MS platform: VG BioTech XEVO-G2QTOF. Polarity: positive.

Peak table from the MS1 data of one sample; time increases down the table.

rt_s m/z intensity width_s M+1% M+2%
684 281.244 1.4e2 9 - -
684 567.150 1.2e2 10 - -
684 350.176 1.2e2 5 - -
684 633.101 1.1e2 4 - -
685 610.192 1.4e2 5 - -
686 351.184 1.7e2 3 - -
686 182.189 1.4e2 12 - -
686 337.206 1.4e2 5 - -
687 422.304 3.6e2 5 - -
687 189.962 1.7e2 7 - -
687 114.093 1.4e2 5 - -
687 142.098 2.6e2 5 - -
687 321.137 1.7e2 8 - -
687 365.160 1.7e2 7 - -
687 184.982 1.5e2 8 - -
687 231.095 1.4e2 5 - -
688 130.157 2.8e2 10 - -
688 425.159 1.5e2 7 - -
688 632.113 1.3e2 6 - -
688 184.132 2.3e2 15 - -
688 167.035 1.9e2 7 - -
688 171.143 1.7e2 8 - -
688 102.070 1.5e2 4 - -
688 631.122 1.5e2 7 - -
688 381.169 1.2e2 7 - -
690 233.082 2.8e2 5 - -
690 501.831 2.1e2 5 - -
690 986.637 1.8e2 6 - -
690 556.331 1.5e2 12 - -
690 534.818 1.5e2 6 - -
690 397.165 1.1e2 6 - -
690 431.179 1.1e2 7 - -
691 124.090 2.0e2 9 - -
691 399.194 2.0e2 4 - -
691 353.215 2.0e2 7 - -
691 231.103 1.9e2 8 - -
691 335.188 1.7e2 6 - -
691 1029.665 1.6e2 6 - -
691 202.184 1.6e2 7 - -
691 985.635 1.3e2 8 - -
691 811.567 1.2e2 8 - -
692 898.600 3.3e2 11 - -
692 744.577 3.0e2 4 33 -
692 409.267 1.7e2 5 - -
692 479.840 1.1e2 5 - -
693 534.315 3.0e2 7 - -
693 723.473 1.8e2 4 - -
693 236.139 1.5e2 14 - -
693 153.128 1.4e2 7 - -
693 347.178 1.4e2 6 - -
693 191.961 1.2e2 8 - -
693 187.132 1.1e2 4 - -
693 678.473 3.2e2 5 - -
693 468.277 2.7e2 4 - -
693 700.552 2.5e2 8 - -
693 254.159 2.3e2 9 - -
693 565.152 1.6e2 18 - -
693 70.065 1.5e2 9 - -
693 415.190 1.2e2 10 - -
693 657.526 1.2e2 4 - -
693 112.088 1.1e2 13 - -
693 613.511 1.1e2 8 - -
694 200.128 2.8e2 30 - -
694 766.535 2.2e2 8 - -
694 700.564 2.0e2 7 - -
694 501.837 1.4e2 3 - -
694 135.081 1.4e2 4 - -
694 129.062 1.3e2 14 - -
694 788.618 1.2e2 5 - -
694 369.210 2.2e2 3 - -
694 490.791 2.0e2 7 - -
694 490.300 1.9e2 2 - -
694 568.469 1.5e2 7 - -
695 104.103 3.4e2 2 - -
695 170.098 2.6e2 7 - -
695 354.411 2.4e2 4 - -
695 744.591 2.0e2 2 - -
695 898.568 2.0e2 4 - -
695 897.626 1.6e2 6 - -
695 942.637 1.6e2 5 64 -
695 419.372 1.2e2 3 - -
696 656.519 2.6e2 8 - -
696 656.546 2.3e2 6 - -
696 202.179 2.2e2 3 - -
696 365.181 1.7e2 3 - -
696 187.123 1.6e2 10 - -
696 634.429 2.3e2 4 - -
696 363.155 1.7e2 7 - -
696 853.590 1.6e2 6 - -
696 170.092 1.4e2 5 - -
696 414.303 1.4e2 8 - -
696 86.080 1.2e2 4 - -
696 397.173 1.2e2 4 - -
696 565.139 1.2e2 8 - -
697 146.980 3.6e2 5 - -
697 678.457 3.1e2 9 62 -
697 568.482 2.7e2 6 - -
697 785.477 2.3e2 3 - -
697 899.606 1.2e2 7 - -
697 612.499 3.4e2 7 - -
697 338.338 2.2e2 7 - -
697 480.322 1.3e2 6 - -
697 331.152 1.1e2 4 - -
697 189.963 1.1e2 4 - -
699 236.966 3.0e2 6 - -
699 254.146 1.6e2 7 - -
699 409.161 1.1e2 4 - -
699 365.172 2.7e2 5 28 -
699 678.488 1.8e2 6 - -
699 187.127 1.8e2 12 - -
699 547.370 1.3e2 5 - -
699 397.164 1.1e2 6 - -
699 207.164 1.1e2 3 - -
699 125.081 1.1e2 6 - -
699 136.017 1.0e2 7 - -
700 490.295 2.4e2 3 - -
700 429.240 2.2e2 2 - -
700 722.473 1.8e2 4 - -
700 391.290 1.7e2 8 - -
700 512.308 1.6e2 5 - -
700 321.129 1.3e2 3 - -
700 458.327 1.3e2 4 - -
700 700.562 1.2e2 3 - -
700 524.464 1.1e2 7 - -
700 353.204 2.1e2 6 - -
700 231.099 1.8e2 6 - -
700 182.193 1.5e2 4 - -
700 526.219 1.3e2 6 - -
700 744.575 1.1e2 2 - -
701 136.020 1.9e2 16 - -
701 379.145 1.3e2 6 - -
701 425.145 1.3e2 7 - -
701 222.847 1.2e2 2 - -
701 427.159 1.1e2 7 - -
701 225.173 1.8e2 4 - -
701 337.208 1.6e2 4 - -
702 369.205 2.3e2 6 - -
702 363.161 2.0e2 7 - -
702 545.364 1.5e2 3 - -
702 235.133 1.4e2 9 - -
702 529.354 1.1e2 4 - -
702 399.184 2.4e2 4 - -
702 351.198 2.2e2 4 - -
702 429.246 1.7e2 3 - -
703 235.175 2.0e2 4 - -
703 281.295 2.0e2 6 - -
703 207.158 2.0e2 18 - -
703 102.075 1.8e2 13 - -
703 233.076 1.5e2 8 - -
703 459.266 1.4e2 6 - -
703 146.978 3.6e2 9 - -
703 677.457 2.7e2 7 - -
703 425.157 2.6e2 6 - -
703 254.159 1.9e2 4 - -
703 100.074 1.6e2 5 - -
704 633.431 2.4e2 2 - -
704 381.166 1.7e2 4 - -
704 383.179 1.2e2 9 - -
704 130.159 3.7e2 8 - -
704 383.186 3.0e2 7 - -
704 143.123 2.5e2 8 - -
704 337.215 2.0e2 10 - -
704 338.347 1.8e2 5 - -
704 510.334 1.3e2 3 - -
704 103.956 1.3e2 3 - -
704 321.145 1.2e2 6 - -
704 189.955 1.2e2 5 - -
705 202.179 2.6e2 7 - -
705 240.159 2.2e2 5 - -
705 526.224 1.7e2 9 - -
705 111.088 1.1e2 4 - -
705 509.339 2.6e2 4 - -
705 721.483 2.0e2 8 - -
705 282.219 1.1e2 8 - -
706 350.177 2.2e2 7 - -
706 187.123 1.9e2 6 - -
706 311.124 1.3e2 7 - -
706 130.121 1.1e2 8 - -
707 184.132 1.9e2 20 - -
707 638.411 1.8e2 7 59 -
707 399.195 1.6e2 5 - -
708 112.087 2.2e2 6 - -
708 236.143 2.0e2 6 - -
708 284.334 1.3e2 5 - -
708 638.399 1.2e2 6 - -
709 146.981 3.3e2 7 - -
709 130.155 2.5e2 2 - -
709 235.138 1.6e2 4 - -
709 202.182 1.6e2 12 - -
709 246.118 1.2e2 7 - -
709 413.181 1.1e2 10 - -
710 353.208 2.8e2 12 - -
710 813.476 3.4e2 2 - -
710 797.163 1.3e2 3 - -
710 366.171 1.3e2 4 - -
710 433.328 1.1e2 2 - -
710 70.065 1.0e2 12 - -
711 122.923 3.5e2 2 - -
711 149.025 1.2e2 7 - -
711 200.162 1.2e2 4 - -
